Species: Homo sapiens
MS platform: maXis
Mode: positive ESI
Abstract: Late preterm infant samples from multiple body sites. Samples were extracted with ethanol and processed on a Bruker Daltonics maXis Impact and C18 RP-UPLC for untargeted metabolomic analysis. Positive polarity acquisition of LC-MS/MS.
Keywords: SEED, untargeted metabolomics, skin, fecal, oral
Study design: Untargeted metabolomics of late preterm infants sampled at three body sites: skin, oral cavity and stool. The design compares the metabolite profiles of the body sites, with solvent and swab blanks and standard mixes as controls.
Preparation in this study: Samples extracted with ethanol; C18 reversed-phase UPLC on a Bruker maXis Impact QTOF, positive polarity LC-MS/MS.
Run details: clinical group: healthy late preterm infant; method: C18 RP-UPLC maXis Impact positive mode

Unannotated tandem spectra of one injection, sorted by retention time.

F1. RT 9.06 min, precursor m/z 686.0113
[117.092,100]
[175.134,91]
[389.253,80]
[447.295,80]
[505.339,70]
[563.377,60]
[233.176,44]
[115.075,41]
[621.421,40]
[157.122,40]
[331.212,33]
[679.465,33]
[313.200,32]
[157.107,27]
[99.081,23]
[108.086,20]
[186.126,17]
[448.298,17]
[390.255,15]
[371.240,15]
[503.323,15]
[506.339,14]

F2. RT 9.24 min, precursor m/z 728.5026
[728.502,100]
[447.294,5]
[117.092,4]
[563.379,4]
[505.336,4]
[389.252,4]
[175.135,4]
[621.420,3]
[725.836,3]
[186.126,3]
[725.496,3]
[233.176,2]
[679.465,2]
[724.973,2]
[331.212,2]
[726.169,2]
[157.105,2]
[448.298,2]
[157.120,1]
[313.201,1]
[564.383,1]
[622.425,1]

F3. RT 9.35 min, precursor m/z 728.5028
[728.501,100]
[725.503,16]
[725.835,16]
[726.171,12]
[726.501,8]
[725.402,7]
[115.076,5]
[447.297,4]
[563.379,4]
[117.093,4]
[389.250,4]
[505.336,3]
[679.462,3]
[175.133,3]
[621.419,2]
[726.836,2]
[186.125,2]
[387.239,2]
[445.276,2]
[331.214,2]
[503.321,2]
[185.118,2]

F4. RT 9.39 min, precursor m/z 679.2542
[365.138,100]
[337.106,48]
[366.141,21]
[338.109,9]
[367.144,3]
[677.458,2]
[339.113,2]
[243.103,1]

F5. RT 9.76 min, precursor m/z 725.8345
[725.836,100]
[447.293,9]
[438.289,9]
[409.268,9]
[621.421,8]
[389.254,8]
[496.331,8]
[563.379,7]
[505.336,7]
[525.353,7]
[175.134,7]
[467.311,7]
[117.092,6]
[679.458,6]
[554.375,6]
[233.178,5]
[351.227,5]
[438.799,5]
[680.464,5]
[157.106,4]
[115.076,4]
[496.837,4]

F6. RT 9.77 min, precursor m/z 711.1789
[365.138,100]
[366.141,86]
[117.091,36]
[108.088,36]
[175.133,30]
[233.176,25]
[115.076,17]
[166.131,15]
[157.123,14]
[337.110,14]
[447.294,13]
[367.143,13]
[505.339,12]
[87.045,11]
[679.461,10]
[137.105,10]
[389.255,9]
[621.421,8]
[707.499,8]
[186.126,7]
[563.380,7]
[195.150,6]

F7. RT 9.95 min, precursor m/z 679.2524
[365.138,100]
[337.106,50]
[366.142,19]
[338.109,9]
[367.145,3]
[339.112,2]

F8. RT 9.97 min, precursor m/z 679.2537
[365.137,100]
[337.106,51]
[366.141,25]
[338.110,10]
[367.145,3]
[339.111,2]

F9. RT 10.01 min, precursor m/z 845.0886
[845.088,100]
[843.581,8]
[563.379,8]
[505.336,8]
[447.294,8]
[621.420,7]
[679.462,7]
[389.252,6]
[117.091,6]
[175.134,5]
[737.505,5]
[186.126,4]
[233.175,4]
[795.547,3]
[157.122,3]
[680.466,3]
[738.506,3]
[622.423,3]
[157.105,3]
[215.148,2]
[506.339,2]
[564.381,2]

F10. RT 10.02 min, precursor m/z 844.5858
[844.586,100]
[505.336,8]
[117.092,7]
[563.378,7]
[621.419,7]
[447.295,6]
[737.505,6]
[679.462,6]
[175.134,6]
[389.252,5]
[186.125,4]
[157.106,4]
[795.548,3]
[233.175,3]
[157.122,3]
[622.422,3]
[680.466,3]
[99.081,2]
[564.381,2]
[506.340,2]
[738.509,2]
[115.076,2]

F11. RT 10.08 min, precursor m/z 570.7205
[570.719,100]
[174.072,15]
[249.063,12]
[203.094,10]
[232.115,10]
[175.072,9]
[389.253,9]
[447.296,8]
[505.337,7]
[209.033,7]
[563.379,6]
[307.105,6]
[365.150,5]
[155.079,5]
[261.136,5]
[233.115,4]
[247.047,4]
[481.235,4]
[251.059,4]
[539.277,4]
[337.108,4]
[423.190,4]

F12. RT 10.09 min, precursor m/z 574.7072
[571.388,100]
[571.721,51]
[249.064,49]
[174.074,45]
[563.378,37]
[365.146,34]
[337.105,33]
[571.060,30]
[209.031,29]
[247.048,29]
[203.094,27]
[175.070,24]
[232.114,24]
[505.337,23]
[572.058,22]
[447.296,20]
[251.060,19]
[307.105,19]
[233.111,18]
[423.190,17]
[481.231,17]
[261.111,17]

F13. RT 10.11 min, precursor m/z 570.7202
[570.721,100]
[174.073,11]
[249.063,9]
[232.115,9]
[203.095,9]
[155.079,8]
[117.091,7]
[175.071,7]
[447.293,6]
[505.332,6]
[563.380,6]
[204.093,6]
[247.049,6]
[389.256,5]
[365.144,5]
[539.272,5]
[261.136,4]
[251.059,4]
[209.034,4]
[233.115,4]
[307.106,4]
[331.209,3]

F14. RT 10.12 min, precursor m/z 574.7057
[571.392,100]
[571.723,47]
[249.064,45]
[174.074,41]
[203.095,24]
[209.033,23]
[307.107,22]
[232.116,21]
[571.057,21]
[365.148,21]
[563.378,20]
[337.105,20]
[247.048,19]
[539.275,18]
[505.339,17]
[251.059,17]
[175.071,17]
[423.191,16]
[572.056,15]
[305.089,14]
[447.294,13]
[261.110,12]

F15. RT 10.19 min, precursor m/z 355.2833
[355.285,100]
[149.058,4]

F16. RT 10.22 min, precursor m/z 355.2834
[355.285,100]
[105.038,5]
[149.059,4]

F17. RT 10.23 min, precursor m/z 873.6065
[873.607,100]
[679.464,10]
[447.294,10]
[563.379,9]
[505.337,9]
[389.253,9]
[117.092,8]
[621.419,8]
[737.506,8]
[175.133,7]
[186.125,7]
[157.123,5]
[795.546,5]
[233.175,5]
[157.106,4]
[99.081,4]
[622.424,4]
[680.467,4]
[115.076,4]
[853.587,4]
[215.145,3]
[738.509,3]

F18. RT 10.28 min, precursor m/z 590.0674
[590.067,100]
[203.094,10]
[174.073,7]
[563.374,7]
[505.338,7]
[249.066,7]
[447.292,6]
[232.114,6]
[389.251,5]
[307.105,5]
[261.136,4]
[209.033,4]
[409.269,3]
[117.091,3]
[331.210,3]
[313.201,3]
[365.145,3]
[247.048,3]
[204.090,3]
[155.078,3]
[467.309,3]
[175.071,3]

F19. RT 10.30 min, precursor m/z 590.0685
[590.068,100]
[174.073,9]
[249.064,8]
[505.336,8]
[232.114,8]
[447.293,7]
[203.094,7]
[563.378,6]
[389.254,5]
[155.080,5]
[261.134,4]
[117.091,4]
[209.034,4]
[175.072,4]
[204.092,3]
[247.048,3]
[467.311,3]
[423.193,3]
[307.107,3]
[365.147,3]
[481.231,3]
[115.075,3]

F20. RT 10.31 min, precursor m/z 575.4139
[117.092,100]
[108.087,83]
[175.134,67]
[87.045,65]
[447.293,62]
[575.414,60]
[505.336,52]
[389.254,46]
[563.377,45]
[157.123,42]
[99.081,39]
[115.076,38]
[337.107,36]
[137.107,31]
[233.177,27]
[166.129,22]
[331.211,20]
[195.149,18]
[313.199,18]
[448.299,17]
[561.361,16]
[79.066,15]

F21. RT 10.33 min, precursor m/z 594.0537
[590.737,100]
[591.071,61]
[174.073,34]
[249.062,26]
[590.402,26]
[247.049,21]
[365.150,20]
[307.106,18]
[563.379,18]
[203.095,18]
[232.114,17]
[505.336,17]
[539.274,15]
[209.032,15]
[423.191,15]
[175.072,14]
[591.406,14]
[447.296,13]
[261.138,11]
[481.231,10]
[204.091,10]
[305.089,9]

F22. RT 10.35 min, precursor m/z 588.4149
[505.335,100]
[174.073,78]
[389.251,77]
[447.291,77]
[203.094,69]
[232.115,58]
[563.378,49]
[155.079,46]
[117.092,41]
[467.312,37]
[175.135,34]
[409.270,34]
[261.136,32]
[233.113,29]
[175.072,27]
[351.226,26]
[247.051,25]
[371.241,25]
[438.289,24]
[380.246,23]
[539.276,23]
[204.091,23]

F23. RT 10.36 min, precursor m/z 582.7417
[389.254,100]
[447.293,97]
[438.291,77]
[117.093,62]
[505.334,62]
[380.246,52]
[409.271,49]
[563.379,48]
[174.073,39]
[175.134,35]
[203.095,35]
[467.315,33]
[448.297,32]
[496.335,31]
[331.208,31]
[409.771,28]
[438.796,28]
[313.201,27]
[99.080,24]
[351.228,24]
[233.175,23]
[371.245,23]

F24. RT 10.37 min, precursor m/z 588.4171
[447.295,100]
[174.073,88]
[389.252,61]
[117.091,55]
[203.092,48]
[505.338,45]
[249.064,45]
[261.138,40]
[563.376,38]
[438.290,36]
[409.270,33]
[232.115,31]
[481.237,25]
[175.072,24]
[423.195,24]
[467.309,24]
[448.297,24]
[209.032,23]
[115.074,22]
[175.133,21]
[331.210,21]
[313.201,21]

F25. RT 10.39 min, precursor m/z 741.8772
[447.294,100]
[117.091,100]
[737.504,99]
[438.290,95]
[409.269,83]
[389.251,82]
[496.331,80]
[505.335,78]
[175.134,77]
[679.461,76]
[621.418,75]
[525.352,74]
[467.312,71]
[233.176,67]
[380.248,57]
[438.790,57]
[186.125,51]
[554.370,48]
[563.378,47]
[496.837,44]
[525.859,40]
[157.123,39]

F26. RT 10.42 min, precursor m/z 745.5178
[745.517,100]
[467.313,24]
[737.506,20]
[409.270,19]
[447.294,19]
[438.290,18]
[496.332,16]
[679.463,15]
[117.093,15]
[505.336,15]
[389.252,14]
[621.420,14]
[563.378,14]
[525.352,14]
[380.250,12]
[186.125,11]
[175.134,11]
[467.812,11]
[554.371,11]
[438.790,11]
[525.857,8]
[496.836,8]

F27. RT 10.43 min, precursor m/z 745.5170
[745.517,100]
[438.289,23]
[467.312,19]
[409.270,19]
[737.505,17]
[496.334,16]
[679.463,16]
[447.295,16]
[621.420,16]
[389.254,16]
[380.247,15]
[563.376,14]
[117.092,13]
[525.352,13]
[505.339,13]
[467.812,12]
[438.794,10]
[175.133,10]
[351.224,9]
[525.855,8]
[554.372,8]
[496.832,8]

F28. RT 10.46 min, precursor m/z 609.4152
[609.414,100]
[447.294,8]
[505.334,7]
[389.252,7]
[232.114,7]
[563.377,6]
[203.094,6]
[174.074,5]
[438.291,4]
[117.092,4]
[380.250,4]
[249.063,4]
[409.271,4]
[496.334,4]
[99.082,3]
[175.133,3]
[313.201,3]
[331.210,3]
[481.232,3]
[371.242,3]
[467.310,3]
[186.126,3]

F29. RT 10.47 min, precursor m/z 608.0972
[447.294,100]
[505.337,98]
[389.252,72]
[117.092,70]
[409.268,68]
[563.379,65]
[203.094,56]
[174.073,55]
[232.115,46]
[467.313,40]
[438.292,39]
[249.064,39]
[261.135,36]
[331.210,35]
[175.134,35]
[115.075,34]
[496.331,33]
[564.381,33]
[204.092,31]
[155.079,30]
[380.251,29]
[351.228,29]

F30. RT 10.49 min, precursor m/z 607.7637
[447.294,100]
[505.336,92]
[389.251,90]
[563.379,87]
[203.094,78]
[467.312,62]
[409.271,59]
[174.074,58]
[232.115,54]
[438.289,51]
[117.092,41]
[175.133,41]
[438.792,36]
[233.176,36]
[331.212,36]
[496.330,35]
[186.126,35]
[371.241,34]
[351.227,34]
[249.066,34]
[175.072,34]
[115.076,32]

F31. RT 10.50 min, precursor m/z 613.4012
[610.084,100]
[610.419,56]
[609.751,32]
[174.073,20]
[610.755,19]
[203.094,15]
[249.063,14]
[307.106,13]
[232.114,13]
[365.147,13]
[505.335,11]
[247.049,11]
[423.189,10]
[209.033,10]
[563.376,9]
[539.274,9]
[597.313,8]
[481.234,8]
[447.292,7]
[155.079,7]
[261.136,7]
[251.057,7]

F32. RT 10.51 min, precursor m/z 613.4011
[610.084,100]
[610.418,67]
[609.752,45]
[174.073,22]
[203.095,19]
[249.063,18]
[610.752,18]
[232.115,17]
[307.105,16]
[563.380,13]
[365.147,13]
[261.135,11]
[447.295,11]
[209.032,10]
[539.273,10]
[505.336,10]
[247.050,10]
[204.092,10]
[481.233,10]
[175.072,9]
[597.314,8]
[423.192,7]

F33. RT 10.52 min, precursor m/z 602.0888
[447.294,100]
[389.253,82]
[505.335,69]
[409.268,60]
[117.092,59]
[563.378,55]
[438.290,54]
[175.134,47]
[380.248,46]
[467.313,42]
[313.200,38]
[186.126,31]
[233.176,28]
[157.122,28]
[351.224,28]
[438.789,26]
[448.296,26]
[525.354,26]
[380.749,25]
[174.072,24]
[467.812,24]
[331.212,24]

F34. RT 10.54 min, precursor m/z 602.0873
[447.295,100]
[505.337,89]
[389.252,80]
[117.091,68]
[563.376,55]
[438.290,51]
[467.313,48]
[175.134,43]
[409.270,41]
[380.248,40]
[313.198,35]
[331.210,34]
[371.242,33]
[233.176,31]
[186.124,30]
[438.794,30]
[157.122,27]
[351.227,26]
[496.338,26]
[409.770,25]
[115.075,24]
[203.094,23]

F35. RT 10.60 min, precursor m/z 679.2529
[365.138,100]
[337.106,48]
[366.139,25]
[338.108,12]
[367.143,2]
[339.109,2]

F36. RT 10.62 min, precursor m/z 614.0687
[174.073,100]
[249.064,74]
[563.378,72]
[203.093,64]
[247.049,55]
[447.296,53]
[610.752,48]
[261.136,46]
[307.105,43]
[232.114,42]
[204.092,41]
[423.191,40]
[365.140,36]
[175.071,34]
[610.422,34]
[155.080,33]
[614.073,30]
[481.232,30]
[209.032,28]
[251.056,27]
[233.112,26]
[175.133,26]

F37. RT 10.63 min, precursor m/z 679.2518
[365.138,100]
[337.106,49]
[366.140,23]
[338.110,10]
[367.146,2]
[339.113,2]
[677.487,1]
[243.101,1]

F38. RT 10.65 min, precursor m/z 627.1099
[624.034,100]
[447.294,58]
[505.335,55]
[389.252,52]
[563.379,46]
[117.091,40]
[232.114,39]
[621.422,35]
[175.136,31]
[115.075,29]
[409.271,26]
[155.081,23]
[503.317,23]
[496.332,23]
[380.249,23]
[261.137,22]
[174.072,22]
[387.237,22]
[233.177,21]
[203.092,20]
[619.399,20]
[438.291,20]

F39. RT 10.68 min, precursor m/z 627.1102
[505.337,100]
[621.419,93]
[447.293,93]
[389.252,93]
[563.379,76]
[624.039,75]
[117.092,66]
[409.271,58]
[438.288,54]
[175.134,52]
[467.313,43]
[313.199,42]
[380.245,41]
[203.094,40]
[115.076,37]
[496.327,36]
[445.279,36]
[622.423,33]
[438.793,33]
[387.238,32]
[232.116,31]
[186.126,31]

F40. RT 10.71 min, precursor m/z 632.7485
[629.432,100]
[629.766,56]
[629.098,49]
[630.102,17]
[174.072,15]
[563.382,10]
[203.094,10]
[621.421,10]
[232.115,9]
[249.063,9]
[365.149,9]
[261.136,9]
[505.337,7]
[307.104,7]
[481.234,7]
[423.191,6]
[209.032,6]
[628.758,6]
[539.275,6]
[233.112,6]
[247.049,6]
[175.071,6]

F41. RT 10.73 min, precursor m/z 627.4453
[447.295,100]
[563.378,75]
[621.420,74]
[389.251,70]
[505.334,67]
[117.091,49]
[438.287,42]
[380.247,37]
[175.134,34]
[409.269,33]
[467.309,32]
[496.332,29]
[525.351,26]
[438.790,26]
[331.211,26]
[371.244,25]
[174.074,25]
[313.200,25]
[622.424,25]
[506.339,24]
[564.382,23]
[448.298,22]

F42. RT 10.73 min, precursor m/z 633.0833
[629.768,100]
[629.432,90]
[630.102,49]
[174.073,34]
[232.115,30]
[249.064,24]
[621.420,24]
[203.093,23]
[307.106,23]
[261.136,19]
[209.033,18]
[563.384,18]
[597.315,18]
[505.336,17]
[481.234,16]
[247.049,15]
[447.294,15]
[155.080,14]
[539.273,14]
[365.150,14]
[423.189,14]
[204.092,13]

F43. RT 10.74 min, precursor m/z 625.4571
[622.030,100]
[623.033,25]
[447.294,14]
[389.253,11]
[505.336,11]
[540.007,10]
[621.419,9]
[563.379,8]
[117.092,7]
[438.289,7]
[409.269,7]
[467.313,7]
[380.248,6]
[175.134,6]
[496.334,5]
[558.019,4]
[313.199,4]
[477.989,4]
[371.242,4]
[409.770,4]
[438.794,4]
[622.423,4]

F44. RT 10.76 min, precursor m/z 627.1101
[447.295,100]
[505.336,90]
[389.252,81]
[621.418,79]
[563.378,69]
[409.269,56]
[117.092,52]
[438.289,49]
[175.134,44]
[380.249,38]
[203.094,37]
[467.310,37]
[496.331,32]
[233.175,31]
[157.105,30]
[232.115,29]
[371.241,29]
[448.297,26]
[174.073,26]
[313.199,26]
[438.791,25]
[331.212,24]

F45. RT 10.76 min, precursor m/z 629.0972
[629.097,100]
[447.294,11]
[621.420,11]
[389.252,10]
[505.338,10]
[563.378,10]
[438.290,7]
[409.268,5]
[117.092,5]
[174.072,5]
[467.313,5]
[232.114,5]
[380.248,4]
[175.134,4]
[496.330,4]
[203.094,4]
[313.201,4]
[331.210,3]
[157.104,3]
[351.227,3]
[249.064,3]
[438.791,3]

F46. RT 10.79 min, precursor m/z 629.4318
[629.432,100]
[447.295,20]
[505.336,18]
[621.422,17]
[389.253,17]
[563.379,15]
[117.092,11]
[409.269,11]
[467.312,10]
[438.291,9]
[496.332,8]
[174.073,7]
[380.248,7]
[203.094,7]
[232.115,7]
[331.211,7]
[622.422,6]
[175.133,6]
[249.063,6]
[351.226,5]
[313.199,5]
[261.137,5]

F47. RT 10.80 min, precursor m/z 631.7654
[629.097,100]
[628.763,98]
[629.432,63]
[629.766,27]
[630.101,8]
[621.418,6]
[174.073,5]
[563.379,5]
[203.094,4]
[249.064,4]
[232.115,4]
[365.148,4]
[505.339,4]
[307.107,3]
[447.295,3]
[539.273,3]
[209.033,3]
[247.050,3]
[423.189,3]
[261.136,3]
[481.231,2]
[251.059,2]

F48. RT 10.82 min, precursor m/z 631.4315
[629.097,100]
[628.763,96]
[629.432,63]
[629.766,28]
[174.073,6]
[621.421,6]
[232.116,5]
[505.334,4]
[203.094,4]
[249.062,4]
[563.377,4]
[209.033,3]
[307.105,3]
[365.147,3]
[447.296,3]
[423.189,3]
[247.049,3]
[539.273,3]
[389.251,3]
[597.312,2]
[481.232,2]
[261.134,2]

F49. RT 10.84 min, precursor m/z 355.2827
[355.283,100]
[191.003,5]
[149.061,5]

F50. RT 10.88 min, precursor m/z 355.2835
[355.284,100]
[105.036,24]
[149.062,12]
[163.073,8]
[353.163,6]
[353.265,5]

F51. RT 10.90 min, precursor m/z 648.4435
[648.444,100]
[337.107,31]
[447.296,15]
[505.337,12]
[621.418,12]
[389.252,12]
[117.093,11]
[409.268,11]
[563.380,10]
[380.247,8]
[467.312,7]
[115.076,6]
[496.334,6]
[261.137,6]
[438.287,6]
[232.115,6]
[445.279,5]
[174.073,5]
[351.226,5]
[175.134,5]
[467.812,5]
[157.123,5]

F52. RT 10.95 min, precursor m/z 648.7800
[648.780,100]
[447.294,22]
[505.337,21]
[621.421,17]
[563.378,16]
[389.254,16]
[337.106,15]
[467.313,13]
[409.270,13]
[438.289,13]
[117.091,12]
[380.247,9]
[496.333,9]
[622.426,8]
[175.135,8]
[525.350,7]
[438.791,7]
[313.198,6]
[467.812,6]
[371.243,6]
[331.211,6]
[506.340,6]

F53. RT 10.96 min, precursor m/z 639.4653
[447.294,100]
[117.092,82]
[505.336,77]
[389.252,64]
[409.269,63]
[563.379,61]
[175.135,57]
[380.248,54]
[467.311,51]
[438.293,50]
[621.414,49]
[496.328,44]
[233.175,36]
[157.122,36]
[467.811,35]
[99.081,34]
[351.227,34]
[448.298,33]
[331.210,33]
[87.045,33]
[186.126,32]
[409.770,29]

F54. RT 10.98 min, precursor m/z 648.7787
[648.780,100]
[447.293,21]
[505.335,18]
[621.420,18]
[389.253,15]
[563.378,15]
[409.270,14]
[467.311,14]
[438.290,14]
[117.091,12]
[380.246,11]
[337.107,10]
[496.332,8]
[175.134,8]
[409.771,7]
[525.352,7]
[313.200,6]
[371.245,6]
[351.229,6]
[496.834,6]
[467.814,6]
[622.425,6]

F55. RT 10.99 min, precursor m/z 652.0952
[648.779,100]
[648.445,81]
[649.114,55]
[649.449,23]
[337.106,17]
[174.074,9]
[232.115,8]
[203.094,7]
[249.064,7]
[649.784,7]
[648.111,7]
[621.421,7]
[307.105,6]
[247.048,6]
[447.297,6]
[261.136,6]
[155.080,6]
[563.381,6]
[539.273,6]
[505.339,5]
[175.070,5]
[365.149,5]

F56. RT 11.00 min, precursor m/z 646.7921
[447.294,100]
[505.335,84]
[389.252,76]
[563.378,76]
[621.422,75]
[409.268,56]
[117.092,56]
[438.289,55]
[467.311,51]
[175.135,44]
[380.248,41]
[496.332,36]
[564.383,29]
[622.424,29]
[351.226,27]
[313.199,26]
[448.297,26]
[525.353,26]
[331.212,26]
[157.105,26]
[438.791,25]
[506.339,25]

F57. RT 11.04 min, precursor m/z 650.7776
[648.445,100]
[648.110,83]
[648.779,62]
[649.114,27]
[337.106,4]
[621.421,4]
[563.379,3]
[174.073,3]
[505.336,3]
[232.115,3]
[447.295,3]
[249.064,3]
[389.252,3]
[203.092,3]
[365.148,2]
[481.232,2]
[261.135,2]
[307.104,2]
[423.190,2]
[247.049,2]
[539.273,2]
[209.031,2]

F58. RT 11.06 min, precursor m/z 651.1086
[648.445,100]
[648.110,98]
[648.779,66]
[649.114,27]
[649.447,11]
[337.106,4]
[249.062,4]
[563.378,4]
[174.073,4]
[621.420,3]
[232.115,3]
[505.339,3]
[203.093,3]
[447.295,3]
[539.271,2]
[481.231,2]
[423.188,2]
[365.149,2]
[307.106,2]
[261.135,2]
[209.032,2]
[247.051,2]

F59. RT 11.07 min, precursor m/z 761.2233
[117.092,100]
[438.288,84]
[447.294,78]
[175.133,78]
[737.505,77]
[409.268,77]
[679.460,75]
[496.331,73]
[525.353,70]
[505.335,68]
[563.380,66]
[467.309,61]
[554.376,55]
[621.418,55]
[186.125,51]
[380.248,47]
[389.251,46]
[467.812,45]
[351.226,43]
[496.836,40]
[525.854,38]
[554.877,37]

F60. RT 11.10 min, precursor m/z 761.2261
[409.268,100]
[467.310,91]
[447.294,87]
[737.501,85]
[438.290,85]
[117.092,84]
[175.135,81]
[621.418,78]
[496.330,76]
[563.375,76]
[380.249,75]
[679.462,74]
[186.125,72]
[525.355,70]
[505.338,70]
[389.250,66]
[157.122,61]
[554.375,59]
[467.812,53]
[233.177,48]
[525.853,47]
[738.512,46]

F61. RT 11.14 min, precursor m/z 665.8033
[447.291,100]
[621.418,97]
[389.252,92]
[409.269,85]
[505.338,83]
[117.091,82]
[467.312,77]
[438.288,71]
[563.374,68]
[496.334,65]
[175.135,63]
[115.076,61]
[387.236,59]
[445.276,56]
[233.175,54]
[467.815,54]
[380.247,53]
[663.469,52]
[365.139,51]
[561.361,51]
[503.321,49]
[232.116,49]

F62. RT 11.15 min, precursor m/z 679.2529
[365.138,100]
[337.107,47]
[366.140,25]
[338.110,9]
[367.144,2]
[389.257,2]
[677.457,1]
[117.093,1]
[503.324,1]
[115.078,1]
[174.073,1]
[157.126,1]
[175.134,1]

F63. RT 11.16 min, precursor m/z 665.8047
[447.295,100]
[505.336,92]
[389.254,86]
[621.420,78]
[117.091,74]
[563.378,69]
[115.076,64]
[467.312,63]
[445.280,59]
[438.289,56]
[409.268,56]
[387.238,52]
[175.133,50]
[380.247,45]
[561.361,43]
[99.081,40]
[525.352,40]
[503.322,39]
[506.340,39]
[496.333,39]
[371.244,34]
[313.203,32]
